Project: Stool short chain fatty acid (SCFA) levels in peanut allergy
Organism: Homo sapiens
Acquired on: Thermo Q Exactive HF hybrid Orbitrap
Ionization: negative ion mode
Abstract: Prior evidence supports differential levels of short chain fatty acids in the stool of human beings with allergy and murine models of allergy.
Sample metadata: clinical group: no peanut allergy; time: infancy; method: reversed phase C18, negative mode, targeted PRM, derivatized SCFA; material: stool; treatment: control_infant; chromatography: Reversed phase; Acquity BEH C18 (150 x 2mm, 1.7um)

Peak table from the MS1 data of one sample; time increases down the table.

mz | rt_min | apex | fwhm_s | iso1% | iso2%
171.8312 | 5.36 | 9.5e3 | 7 | - | -
468.8973 | 5.36 | 8.4e3 | 6 | - | -
388.8743 | 5.36 | 7.9e3 | 12 | - | -
189.9205 | 5.36 | 6.0e3 | 6 | - | -
194.9881 | 5.36 | 4.8e3 | 1 | - | -
433.8371 | 5.36 | 4.7e3 | 3 | - | -
400.9097 | 5.37 | 9.2e3 | 35 | - | -
254.9057 | 5.37 | 6.9e3 | 40 | - | -
180.8128 | 5.37 | 6.2e3 | 4 | - | -
319.9838 | 5.37 | 4.8e3 | 7 | - | -
174.9970 | 5.37 | 1.3e4 | 2 | - | -
238.0832 | 5.37 | 7.6e3 | 4 | - | -
244.8975 | 5.37 | 6.6e3 | 19 | - | -
295.9055 | 5.37 | 5.8e3 | 7 | - | -
213.0765 | 5.37 | 5.7e3 | 4 | - | -
198.0461 | 5.37 | 5.0e3 | 2 | - | -
228.9939 | 5.38 | 6.2e3 | 5 | - | -
192.8898 | 5.38 | 5.6e3 | 6 | - | -
207.9842 | 5.38 | 5.3e3 | 3 | - | -
202.9179 | 5.38 | 5.2e3 | 7 | - | -
268.1133 | 5.38 | 4.7e3 | 2 | - | -
160.9145 | 5.38 | 1.0e4 | 7 | - | -
180.9295 | 5.38 | 9.4e3 | 10 | - | -
365.8893 | 5.38 | 7.7e3 | 13 | - | -
244.9853 | 5.38 | 5.9e3 | 13 | - | -
227.1287 | 5.38 | 5.3e3 | 3 | - | -
176.9000 | 5.38 | 5.0e3 | 3 | - | -
241.1081 | 5.38 | 5.0e3 | 2 | - | -
265.0944 | 5.39 | 1.4e4 | 4 | - | -
226.1104 | 5.39 | 6.6e3 | 13 | - | -
229.9370 | 5.39 | 4.9e3 | 5 | - | -
172.8672 | 5.39 | 5.2e3 | 9 | - | -
225.0617 | 5.39 | 5.0e3 | 11 | - | -
306.8589 | 5.39 | 4.9e3 | 2 | - | -
219.9309 | 5.39 | 6.3e3 | 12 | - | -
282.1098 | 5.39 | 6.3e3 | 4 | - | -
286.9123 | 5.39 | 6.2e3 | 7 | - | -
172.9818 | 5.39 | 5.2e3 | 2 | - | -
180.9229 | 5.40 | 9.9e3 | 27 | - | -
191.9311 | 5.40 | 7.9e3 | 14 | - | -
168.9481 | 5.40 | 7.6e3 | 4 | - | -
213.8872 | 5.40 | 5.6e3 | 8 | - | -
199.0971 | 5.40 | 5.2e3 | 9 | - | -
174.9143 | 5.40 | 1.5e4 | 4 | - | -
171.8314 | 5.40 | 6.7e3 | 4 | - | -
320.8911 | 5.40 | 5.8e3 | 6 | - | -
238.8707 | 5.40 | 5.3e3 | 12 | - | -
358.8612 | 5.40 | 4.8e3 | 1 | - | -
390.8924 | 5.40 | 4.7e3 | 2 | - | -
153.9324 | 5.41 | 6.3e3 | 11 | - | -
208.9829 | 5.41 | 5.4e3 | 6 | - | -
269.9063 | 5.41 | 5.3e3 | 4 | - | -
298.9014 | 5.41 | 4.7e3 | 3 | - | -
168.8355 | 5.41 | 5.5e3 | 3 | - | -
284.8864 | 5.41 | 5.2e3 | 2 | - | -
190.0140 | 5.43 | 8.8e3 | 2 | - | -
203.8439 | 5.43 | 5.5e3 | 3 | - | -
235.9912 | 5.44 | 1.0e4 | 6 | - | -
174.9966 | 5.45 | 1.4e4 | 5 | - | -
356.9243 | 5.45 | 7.7e3 | 18 | - | -
237.9244 | 5.45 | 6.0e3 | 9 | - | -
250.9157 | 5.45 | 5.4e3 | 8 | - | -
330.0978 | 5.45 | 7.4e3 | 3 | - | -
357.1167 | 5.46 | 1.2e4 | 3 | - | -
180.9299 | 5.46 | 1.0e4 | 3 | - | -
225.0621 | 5.46 | 6.2e3 | 5 | - | -
213.0377 | 5.46 | 5.8e3 | 3 | - | -
246.9234 | 5.46 | 5.5e3 | 2 | - | -
153.9324 | 5.46 | 6.9e3 | 12 | - | -
180.8127 | 5.46 | 6.4e3 | 1 | - | -
373.9054 | 5.47 | 6.6e3 | 9 | - | -
266.9102 | 5.47 | 6.3e3 | 19 | - | -
200.1287 | 5.47 | 6.0e3 | 13 | - | -
176.9000 | 5.47 | 5.5e3 | 7 | - | -
160.9133 | 5.47 | 9.2e3 | 11 | - | -
179.0343 | 5.47 | 5.8e3 | 17 | - | -
207.0118 | 5.48 | 2.0e4 | 4 | - | -
379.9223 | 5.48 | 6.3e3 | 11 | - | -
226.9005 | 5.48 | 6.3e3 | 9 | - | -
284.8864 | 5.48 | 5.0e3 | 1 | - | -
338.0610 | 5.48 | 1.1e4 | 3 | - | -
222.9108 | 5.48 | 6.8e3 | 18 | - | -
157.0861 | 5.48 | 6.1e3 | 4 | - | -
323.9643 | 5.49 | 1.5e4 | 3 | - | -
436.9780 | 5.49 | 1.3e4 | 3 | - | -
282.0265 | 5.49 | 1.1e4 | 4 | - | -
168.9481 | 5.49 | 6.3e3 | 5 | - | -
257.1032 | 5.49 | 5.6e3 | 9 | - | -
229.9370 | 5.49 | 5.2e3 | 2 | - | -
172.9818 | 5.49 | 5.0e3 | 5 | - | -
433.8370 | 5.49 | 5.0e3 | 10 | - | -
368.9904 | 5.49 | 2.4e4 | 3 | - | -
225.0645 | 5.49 | 2.4e4 | 3 | - | -
322.0354 | 5.49 | 1.0e4 | 3 | - | -
180.9293 | 5.49 | 8.2e3 | 4 | - | -
201.9056 | 5.49 | 7.2e3 | 35 | - | -
267.9239 | 5.49 | 6.5e3 | 16 | - | -
199.0020 | 5.49 | 6.2e3 | 2 | - | -
384.8941 | 5.49 | 5.2e3 | 12 | - | -
360.0430 | 5.49 | 2.3e4 | 4 | - | -
321.9664 | 5.49 | 2.2e4 | 3 | - | -
322.0448 | 5.49 | 1.8e4 | 3 | - | -
354.0259 | 5.49 | 1.5e4 | 3 | - | -
324.9537 | 5.49 | 9.8e3 | 3 | - | -
276.9224 | 5.49 | 4.7e3 | 3 | - | -
341.9059 | 5.50 | 5.4e3 | 3 | - | -
202.9605 | 5.50 | 5.2e3 | 17 | - | -
166.9605 | 5.50 | 5.5e3 | 2 | - | -
174.9142 | 5.51 | 1.5e4 | 7 | - | -
235.8615 | 5.51 | 1.0e4 | 7 | - | -
345.9020 | 5.51 | 6.1e3 | 12 | - | -
227.0535 | 5.51 | 5.9e3 | 11 | - | -
359.8529 | 5.52 | 5.9e3 | 4 | - | -
157.8714 | 5.52 | 5.3e3 | 10 | - | -
198.8850 | 5.52 | 5.0e3 | 2 | - | -
384.8628 | 5.52 | 4.9e3 | 5 | - | -
195.0633 | 5.52 | 8.1e3 | 5 | - | -
179.9805 | 5.52 | 6.4e3 | 11 | - | -
387.8760 | 5.52 | 5.9e3 | 11 | - | -
191.9300 | 5.52 | 5.6e3 | 4 | - | -
242.8749 | 5.52 | 5.6e3 | 1 | - | -
207.0508 | 5.52 | 5.0e3 | 2 | - | -
250.9157 | 5.53 | 5.8e3 | 5 | - | -
244.9854 | 5.53 | 5.8e3 | 7 | - | -
318.8751 | 5.53 | 5.2e3 | 2 | - | -
234.9341 | 5.53 | 5.0e3 | 1 | - | -
278.0184 | 5.53 | 7.2e3 | 6 | - | -
366.8879 | 5.53 | 5.5e3 | 2 | - | -
219.9309 | 5.53 | 5.3e3 | 4 | - | -
304.9065 | 5.54 | 8.3e3 | 4 | - | -
168.9194 | 5.54 | 7.5e3 | 12 | - | -
268.9209 | 5.54 | 6.8e3 | 26 | - | -
218.0149 | 5.54 | 1.7e4 | 8 | - | -
358.8612 | 5.54 | 4.7e3 | 2 | - | -
182.0450 | 5.55 | 9.7e3 | 8 | - | -
410.8128 | 5.55 | 5.0e3 | 3 | - | -
277.9400 | 5.55 | 1.6e4 | 7 | - | -
181.0378 | 5.55 | 1.3e4 | 9 | - | -
392.9519 | 5.55 | 6.1e3 | 6 | - | -
207.9843 | 5.55 | 5.2e3 | 3 | - | -
174.9964 | 5.56 | 1.4e4 | 4 | - | -
235.9910 | 5.56 | 1.0e4 | 7 | - | -
371.1214 | 5.56 | 9.7e3 | 4 | - | -
154.0137 | 5.56 | 8.7e3 | 42 | - | -
191.9299 | 5.56 | 6.2e3 | 8 | - | -
161.8932 | 5.56 | 6.1e3 | 3 | - | -
216.0129 | 5.56 | 5.6e3 | 3 | - | -
179.0343 | 5.56 | 5.2e3 | 3 | - | -
178.0251 | 5.56 | 7.8e3 | 7 | - | -
375.8439 | 5.56 | 6.1e3 | 3 | - | -
360.8578 | 5.56 | 4.8e3 | 2 | - | -
259.9095 | 5.57 | 5.4e3 | 7 | - | -
201.1127 | 5.57 | 5.0e3 | 2 | - | -
256.9206 | 5.57 | 4.8e3 | 3 | - | -
279.9378 | 5.57 | 8.8e3 | 8 | - | -
217.1078 | 5.57 | 8.7e3 | 23 | - | -
288.9006 | 5.57 | 6.6e3 | 32 | - | -
171.8313 | 5.57 | 5.2e3 | 3 | - | -
249.0317 | 5.57 | 5.0e3 | 2 | - | -
266.9947 | 5.57 | 4.9e3 | 4 | - | -
185.9154 | 5.57 | 4.7e3 | 2 | - | -
288.9148 | 5.57 | 6.9e3 | 13 | - | -
263.8894 | 5.57 | 6.0e3 | 3 | - | -
388.8745 | 5.57 | 5.4e3 | 3 | - | -
171.9404 | 5.57 | 5.0e3 | 4 | - | -
204.9562 | 5.57 | 4.8e3 | 4 | - | -
280.9273 | 5.58 | 9.5e3 | 8 | - | -
187.0606 | 5.58 | 6.4e3 | 7 | - | -
269.9062 | 5.58 | 5.0e3 | 2 | - | -
218.9341 | 5.58 | 8.7e3 | 22 | - | -
379.9221 | 5.58 | 6.4e3 | 8 | - | -
163.0393 | 5.58 | 5.2e3 | 2 | - | -
279.1100 | 5.59 | 1.6e4 | 3 | - | -
239.1287 | 5.59 | 5.4e3 | 7 | - | -
468.8969 | 5.59 | 5.2e3 | 4 | - | -
207.0508 | 5.59 | 5.1e3 | 6 | - | -
238.0832 | 5.59 | 2.0e4 | 4 | - | -
298.9439 | 5.59 | 1.1e4 | 80 | - | -
202.9605 | 5.59 | 6.4e3 | 8 | - | -
180.0849 | 5.59 | 5.5e3 | 2 | - | -
283.9470 | 5.60 | 6.0e3 | 7 | - | -
382.0209 | 5.60 | 5.9e3 | 3 | - | -
355.8937 | 5.60 | 5.1e3 | 4 | - | -
388.0380 | 5.61 | 1.1e4 | 3 | - | -
235.8615 | 5.61 | 1.0e4 | 10 | - | -
342.0322 | 5.61 | 1.0e4 | 4 | - | -
325.9066 | 5.61 | 9.0e3 | 12 | - | -
182.9209 | 5.61 | 5.9e3 | 7 | - | -
295.9054 | 5.61 | 5.7e3 | 10 | - | -
171.0193 | 5.61 | 5.6e3 | 3 | - | -
335.8966 | 5.61 | 5.0e3 | 3 | - | -
174.9142 | 5.61 | 1.5e4 | 9 | - | -
310.0215 | 5.61 | 1.2e4 | 4 | - | -
180.8120 | 5.61 | 7.1e3 | 23 | - | -
200.9190 | 5.61 | 6.4e3 | 9 | - | -
157.8715 | 5.61 | 5.4e3 | 3 | - | -
337.0406 | 5.61 | 5.0e3 | 2 | - | -
174.9976 | 5.62 | 1.0e4 | 4 | - | -
160.9145 | 5.62 | 9.8e3 | 9 | - | -
189.0763 | 5.62 | 6.7e3 | 18 | - | -
